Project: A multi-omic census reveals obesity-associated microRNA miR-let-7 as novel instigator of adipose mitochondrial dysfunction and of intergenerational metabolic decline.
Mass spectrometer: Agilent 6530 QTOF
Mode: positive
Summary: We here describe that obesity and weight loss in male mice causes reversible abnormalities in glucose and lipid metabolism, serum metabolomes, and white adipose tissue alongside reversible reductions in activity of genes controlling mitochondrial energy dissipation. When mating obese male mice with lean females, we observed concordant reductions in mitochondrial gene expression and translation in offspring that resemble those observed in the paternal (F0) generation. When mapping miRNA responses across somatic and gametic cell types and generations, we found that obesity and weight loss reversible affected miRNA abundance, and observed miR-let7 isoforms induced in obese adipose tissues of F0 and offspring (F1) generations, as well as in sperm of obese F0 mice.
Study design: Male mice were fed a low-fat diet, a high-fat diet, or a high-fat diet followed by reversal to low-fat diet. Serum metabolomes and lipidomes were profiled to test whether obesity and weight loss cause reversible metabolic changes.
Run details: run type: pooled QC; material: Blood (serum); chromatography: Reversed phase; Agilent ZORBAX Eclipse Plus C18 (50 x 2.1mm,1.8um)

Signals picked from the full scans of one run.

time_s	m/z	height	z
59	157.094	2.8e3	-
59	185.039	2.6e3	-
59	316.112	1.8e3	-
59	76.077	1.2e3	-
59	320.228	3.6e3	-
59	493.040	2.8e3	-
59	263.078	2.7e3	-
59	301.175	2.4e3	-
59	515.020	2.0e3	-
59	125.021	1.5e3	-
59	191.147	1.5e3	-
59	572.977	1.1e3	-
59	449.076	5.0e3	1
59	471.060	3.4e3	-
59	181.017	3.1e3	-
59	157.053	1.3e3	-
59	429.085	1.1e3	-
60	90.055	4.8e3	-
60	176.040	3.7e3	-
60	276.119	3.2e3	-
60	315.164	2.0e3	-
60	334.121	1.4e3	-
60	295.158	1.3e3	-
60	291.958	1.2e3	-
60	334.940	1.1e3	-
60	612.746	1.0e3	-
60	445.842	1.0e3	-
60	285.128	2.8e3	-
60	172.031	1.6e3	-
60	212.018	1.5e3	-
60	122.059	4.4e3	-
60	298.102	1.9e3	-
60	160.035	1.7e3	-
60	365.105	1.6e3	-
60	460.895	9.8e2	-
61	58.066	2.9e3	-
61	130.083	2.8e3	-
61	181.022	2.8e3	-
61	220.032	1.7e3	-
61	207.143	9.0e2	-
61	115.038	4.2e3	-
61	380.929	1.6e3	-
61	173.041	1.4e3	-
61	228.019	1.3e3	-
61	336.941	9.7e2	-
61	357.250	9.7e2	-
61	273.049	3.0e3	-
61	518.856	1.2e3	-
61	398.757	1.1e3	-
61	235.163	1.1e3	-
61	576.817	1.1e3	-
62	434.694	1.1e3	-
62	578.809	8.6e2	-
62	945.001	8.4e2	-
62	344.983	1.9e3	-
62	508.820	8.3e2	-
62	454.719	8.3e2	-
62	280.842	2.2e3	-
62	282.837	2.0e3	-
62	380.214	1.9e3	-
62	98.060	1.7e3	-
62	396.208	1.5e3	-
62	255.097	1.4e3	-
62	456.714	1.4e3	-
62	224.874	1.3e3	-
62	209.020	1.3e3	-
62	159.113	1.3e3	-
62	285.905	1.2e3	-
62	270.800	1.1e3	-
63	188.127	4.4e3	-
63	129.078	3.8e3	-
63	180.897	2.0e3	-
63	192.033	1.6e3	-
63	287.120	1.6e3	-
63	520.858	1.3e3	-
63	578.817	1.2e3	-
63	220.063	1.1e3	-
63	270.797	9.6e2	-
63	319.975	8.6e2	-
63	81.021	8.5e2	-
63	141.067	4.7e3	1
63	402.940	2.6e3	-
63	134.032	1.3e3	-
63	194.114	1.2e3	-
63	330.757	1.1e3	-
63	396.763	1.1e3	-
63	340.798	1.1e3	-
63	296.816	1.0e3	-
63	146.077	9.5e2	-
63	386.721	9.3e2	-
63	520.851	1.3e3	-
63	191.142	1.3e3	-
63	137.071	1.2e3	-
63	369.005	1.1e3	-
63	460.900	9.4e2	-
63	151.042	8.9e2	-
63	330.074	8.8e2	-
63	171.076	8.5e2	-
64	222.881	3.2e3	-
64	155.055	3.2e3	-
64	206.894	2.7e3	-
64	120.988	2.6e3	-
64	197.098	1.4e3	-
64	432.014	1.1e3	-
64	400.747	1.0e3	-
64	164.031	9.8e2	-
64	328.997	9.0e2	-
64	458.709	8.5e2	-
64	142.943	5.6e3	-
64	216.922	2.3e3	-
64	104.993	1.0e3	-
64	278.123	8.8e2	-
64	119.017	3.4e3	-
64	247.024	1.5e3	-
64	340.792	1.2e3	-
64	232.905	8.8e2	-
64	944.987	8.3e2	-
65	150.112	4.5e3	-
65	271.039	2.5e3	-
65	276.123	2.0e3	-
65	208.891	1.5e3	-
65	173.088	9.4e2	-
65	120.067	3.5e3	-
65	293.172	2.5e3	-
65	247.020	1.6e3	-
65	134.115	1.2e3	-
65	623.867	1.2e3	-
65	707.823	9.3e2	-
65	148.093	2.6e3	-
65	625.865	1.5e3	-
65	178.118	1.4e3	-
65	370.264	1.0e3	-
65	305.146	8.6e2	-
65	589.883	8.3e2	-
66	507.952	3.7e3	-
66	572.096	3.5e3	1
66	509.948	3.0e3	-
66	511.983	2.6e3	-
66	717.116	2.3e3	-
66	414.017	2.2e3	-
66	170.089	2.0e3	-
66	761.076	2.0e3	-
66	565.909	1.7e3	-
66	65.019	1.7e3	-
66	170.028	1.6e3	-
66	230.992	1.6e3	-
66	567.904	1.5e3	-
66	591.923	1.5e3	-
66	224.127	1.5e3	-
66	531.930	1.3e3	-
66	471.975	1.2e3	-
66	460.021	1.0e3	-
66	645.851	9.0e2	-
66	705.803	8.4e2	-
66	212.103	4.3e3	-
66	739.093	2.3e3	1
66	142.049	1.8e3	-
66	490.004	1.8e3	-
66	130.121	1.7e3	-
66	465.968	1.6e3	-
66	346.196	1.5e3	-
66	819.035	1.3e3	-
66	523.931	1.3e3	-
66	156.074	3.6e3	-
66	90.977	3.4e3	-
66	64.081	2.0e3	-
66	217.114	1.2e3	-
66	220.030	9.1e2	-
66	583.884	8.3e2	-
67	165.012	2.7e3	-
67	533.966	1.9e3	-
67	484.275	1.3e3	-
67	695.132	1.2e3	-
67	349.169	4.1e3	-
67	265.129	1.3e3	-
67	361.171	1.1e3	-
68	282.048	3.9e3	-
68	357.151	3.3e3	-
68	247.166	2.7e3	-
68	509.157	1.8e3	-
68	197.054	1.8e3	-
68	187.104	1.2e3	-
68	102.088	9.8e2	-
68	192.033	3.5e3	-
68	174.148	2.3e3	-
68	174.086	1.8e3	-
68	277.103	1.5e3	-
68	131.930	1.0e3	-
68	189.074	8.8e2	-
68	158.003	2.0e3	-
68	196.098	1.9e3	-
68	184.093	1.3e3	-
68	570.018	1.2e3	-
68	258.110	1.0e3	-
68	167.092	9.7e2	-
69	231.167	2.3e3	-
69	375.054	2.2e3	-
69	261.103	1.2e3	-
69	248.906	8.5e2	-
69	332.879	8.3e2	-
69	258.935	4.6e3	-
69	236.996	3.6e3	-
69	215.015	2.3e3	-
69	548.036	1.4e3	-
69	588.089	1.4e3	-
69	318.892	1.2e3	-
69	342.907	1.2e3	-
69	476.936	1.1e3	-
69	527.976	1.1e3	-
69	397.037	1.0e3	-
69	414.986	9.3e2	-
69	409.022	8.8e2	-
69	194.967	3.8e3	-
69	248.113	3.6e3	-
69	356.978	3.1e3	-
69	378.955	2.7e3	-
69	298.948	2.7e3	-
69	148.961	2.6e3	-
69	157.011	2.5e3	-
69	216.948	2.1e3	-
69	185.039	2.0e3	-
69	158.007	1.9e3	-
69	176.113	1.8e3	-
69	393.018	1.8e3	-
69	586.007	1.8e3	-
69	260.932	1.7e3	-
69	439.005	1.3e3	-
69	556.932	1.3e3	-
69	402.016	1.1e3	-
69	512.974	9.0e2	-
70	408.027	5.1e3	-
70	334.995	3.5e3	-
70	371.036	2.9e3	-
70	381.038	2.7e3	-
70	190.946	1.9e3	-
70	358.111	1.8e3	-
70	288.995	1.6e3	-
70	564.028	1.6e3	-
70	150.997	1.3e3	-
70	430.010	1.2e3	-
70	350.972	1.1e3	-
70	321.018	1.0e3	-
70	380.097	9.4e2	-
70	496.958	8.8e2	-
70	368.932	8.8e2	-
70	376.846	8.6e2	-
70	101.061	3.2e3	-
70	191.039	2.4e3	-
70	193.096	1.7e3	-
70	236.951	1.2e3	-
70	200.048	1.1e3	-
70	694.138	1.0e3	-
71	211.106	1.6e3	-
71	186.085	4.8e3	-
71	136.055	1.8e3	-
71	205.059	1.1e3	-
71	217.138	2.9e3	-
71	241.079	2.5e3	-
71	263.072	2.3e3	-
71	384.117	1.2e3	-
71	337.922	8.7e2	-
71	178.057	8.6e2	-
72	187.056	1.5e3	-
72	400.070	1.3e3	-
72	277.964	1.3e3	-
72	230.034	8.3e2	-
72	55.055	3.1e3	-
72	301.110	2.6e3	-
72	178.022	1.3e3	-
72	178.125	9.1e2	-
72	220.013	3.1e3	-
72	320.130	1.3e3	-
72	314.086	1.1e3	-
73	74.025	1.1e3	-
73	332.929	1.1e3	-
73	283.034	1.1e3	-
73	268.068	9.6e2	-
73	170.040	2.6e3	-
73	250.143	1.4e3	-
73	251.160	2.8e3	-
73	270.937	1.9e3	-
73	172.959	1.7e3	-
73	228.948	9.9e2	-
74	248.951	2.0e3	-
74	289.039	1.8e3	-
74	310.947	1.2e3	-
74	450.996	9.7e2	-
74	141.069	9.6e2	-
74	216.021	9.6e2	-
74	117.070	9.6e2	-
74	276.016	9.3e2	-
74	250.947	9.0e2	-
74	212.975	3.6e3	-
74	206.968	2.0e3	-
74	336.123	1.7e3	-
74	402.958	1.2e3	-
74	197.054	9.3e2	-
74	289.137	4.0e3	-
74	172.038	3.2e3	-
74	249.154	2.7e3	-
74	245.077	1.8e3	-
74	226.084	1.6e3	-
74	206.100	1.4e3	-
75	441.110	2.6e3	1
75	214.022	2.2e3	-
75	107.090	1.8e3	-
75	209.002	9.7e2	-
75	206.149	8.3e2	-
75	203.138	5.6e3	-
75	177.025	3.5e3	-
75	324.099	3.2e3	-
75	463.089	1.3e3	-
75	323.011	1.1e3	-
75	90.055	4.1e3	-
75	106.169	1.4e3	-
75	370.054	1.2e3	-
75	318.093	1.1e3	-
75	382.129	1.0e3	-
75	288.118	9.5e2	-
76	249.150	2.1e3	-
76	224.128	1.8e3	-
76	266.057	1.7e3	-
76	158.064	1.1e3	-
76	453.173	1.1e3	-
76	194.117	1.1e3	-
76	316.002	8.8e2	-
76	341.156	4.6e3	1
76	345.175	3.3e3	1
76	359.165	1.8e3	-
76	271.036	1.6e3	-
76	178.119	1.6e3	-
76	269.074	1.3e3	-
76	428.289	9.5e2	-
76	196.097	5.6e3	-
76	263.077	2.0e3	-
76	229.105	1.6e3	-
76	233.049	1.4e3	-
76	126.048	1.2e3	-
76	367.158	1.2e3	-
76	227.042	1.2e3	-
76	320.966	1.2e3	-
77	86.097	2.7e3	-
77	333.175	1.6e3	-
77	189.086	3.5e3	-
77	126.021	2.4e3	-
77	357.211	1.9e3	-
77	169.065	4.8e3	-
77	100.076	3.8e3	-
77	185.041	1.4e3	-
78	314.125	3.5e3	-
78	158.963	3.3e3	-
78	140.031	3.4e3	-
78	219.975	1.8e3	-
78	102.013	1.6e3	-
78	265.021	1.5e3	-
78	158.003	3.5e3	-
78	136.054	2.1e3	-
78	323.006	1.4e3	-
78	127.039	1.3e3	-
78	215.014	1.2e3	-
78	385.092	1.2e3	-
79	165.013	3.6e3	-
79	275.160	2.9e3	-
79	182.985	2.3e3	-
79	130.007	1.8e3	-
79	174.955	1.7e3	-
79	294.016	4.6e3	-
79	167.031	1.8e3	-
79	264.951	1.2e3	-
80	571.038	5.0e3	-
80	310.974	3.7e3	-
80	286.139	3.2e3	-
80	220.118	2.7e3	-
80	343.161	1.6e3	-
80	228.977	1.5e3	-
80	541.085	1.4e3	-
80	390.984	5.6e3	-
80	144.101	4.5e3	-
80	447.688	3.8e3	2
80	337.065	3.6e3	-
80	397.036	3.6e3	-
80	375.013	2.8e3	-
80	543.040	2.3e3	-
80	268.959	2.2e3	-
80	282.121	2.2e3	-
80	141.040	1.9e3	-
80	379.032	1.9e3	-
80	761.049	1.4e3	-
80	559.014	1.4e3	-
80	565.026	1.1e3	-
80	415.009	1.0e3	-
80	1005.065	9.9e2	-
80	245.063	2.2e3	-
80	258.109	2.0e3	-
80	299.960	1.8e3	-
80	418.984	1.6e3	-
80	158.041	1.5e3	-
80	894.367	1.3e3	1
80	593.015	1.3e3	-
80	102.128	8.9e2	-
